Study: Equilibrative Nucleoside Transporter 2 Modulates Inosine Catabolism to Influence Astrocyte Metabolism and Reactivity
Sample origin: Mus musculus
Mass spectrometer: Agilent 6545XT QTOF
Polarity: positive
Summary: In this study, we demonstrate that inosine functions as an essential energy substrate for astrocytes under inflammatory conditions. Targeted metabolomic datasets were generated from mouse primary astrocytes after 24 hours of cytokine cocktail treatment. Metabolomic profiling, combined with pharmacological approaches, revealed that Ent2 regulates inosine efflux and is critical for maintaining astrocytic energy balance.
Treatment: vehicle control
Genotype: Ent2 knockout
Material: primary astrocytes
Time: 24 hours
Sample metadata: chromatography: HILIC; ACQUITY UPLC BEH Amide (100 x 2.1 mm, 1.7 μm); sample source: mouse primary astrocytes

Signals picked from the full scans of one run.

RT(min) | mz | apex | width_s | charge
7.62 | 998.502 | 3.7e3 | 4 | -
7.62 | 713.075 | 3.4e3 | 4 | -
7.62 | 1241.626 | 3.2e3 | 3 | 2
7.62 | 713.218 | 3.0e3 | 4 | -
7.62 | 1241.375 | 2.2e3 | 3 | 2
7.62 | 1001.295 | 2.1e3 | 3 | 1
7.62 | 841.085 | 1.8e3 | 3 | 3
7.62 | 1001.496 | 1.7e3 | 4 | 1
7.62 | 858.748 | 1.6e3 | 3 | 1
7.63 | 993.306 | 6.8e4 | 3 | 1
7.63 | 709.649 | 3.3e4 | 3 | 1
7.63 | 710.508 | 3.1e4 | 3 | 1
7.63 | 621.194 | 7.8e3 | 4 | 2
7.63 | 831.753 | 3.6e3 | 4 | 3
7.63 | 621.068 | 3.2e3 | 3 | 1
7.63 | 621.821 | 2.6e3 | 4 | -
7.63 | 831.586 | 2.5e3 | 4 | 3
7.63 | 997.499 | 2.4e3 | 4 | -
7.63 | 713.361 | 2.4e3 | 4 | -
7.63 | 1001.094 | 2.1e3 | 4 | 1
7.63 | 721.217 | 2.1e3 | 4 | -
7.63 | 858.413 | 2.1e3 | 3 | 2
7.63 | 736.072 | 1.6e3 | 3 | -
7.64 | 624.066 | 2.4e3 | 4 | -
7.64 | 712.932 | 2.3e3 | 4 | 1
7.64 | 721.074 | 1.8e3 | 4 | -
7.74 | 712.219 | 2.1e3 | 4 | -
7.75 | 712.363 | 2.1e3 | 4 | -
7.75 | 246.181 | 2.1e3 | 7 | -
7.75 | 206.152 | 1.9e3 | 15 | 2
7.79 | 146.165 | 3.5e3 | 101 | -
7.96 | 228.226 | 1.8e3 | 125 | -
8.04 | 779.429 | 2.2e3 | 20 | -
8.05 | 779.793 | 2.1e3 | 23 | -
8.06 | 714.644 | 1.6e3 | 17 | -
8.07 | 952.410 | 2.4e3 | 21 | 3
8.07 | 952.856 | 1.7e3 | 21 | -
8.10 | 779.611 | 2.8e3 | 21 | -
8.11 | 779.702 | 2.4e3 | 25 | -
8.12 | 779.520 | 2.8e3 | 20 | -
8.15 | 224.128 | 4.8e3 | 262 | -
8.16 | 952.522 | 2.8e3 | 20 | -
8.17 | 952.633 | 2.9e3 | 23 | -
8.71 | 685.280 | 2.3e3 | 16 | -
8.72 | 510.196 | 2.6e3 | 15 | -
8.74 | 343.144 | 5.8e3 | 15 | 2
8.74 | 176.092 | 3.7e3 | 17 | -
12.58 | 201.102 | 3.1e3 | 93 | -
12.62 | 223.977 | 1.8e3 | 101 | -
13.12 | 116.107 | 8.9e3 | 90 | -
13.29 | 122.081 | 1.9e3 | 213 | -
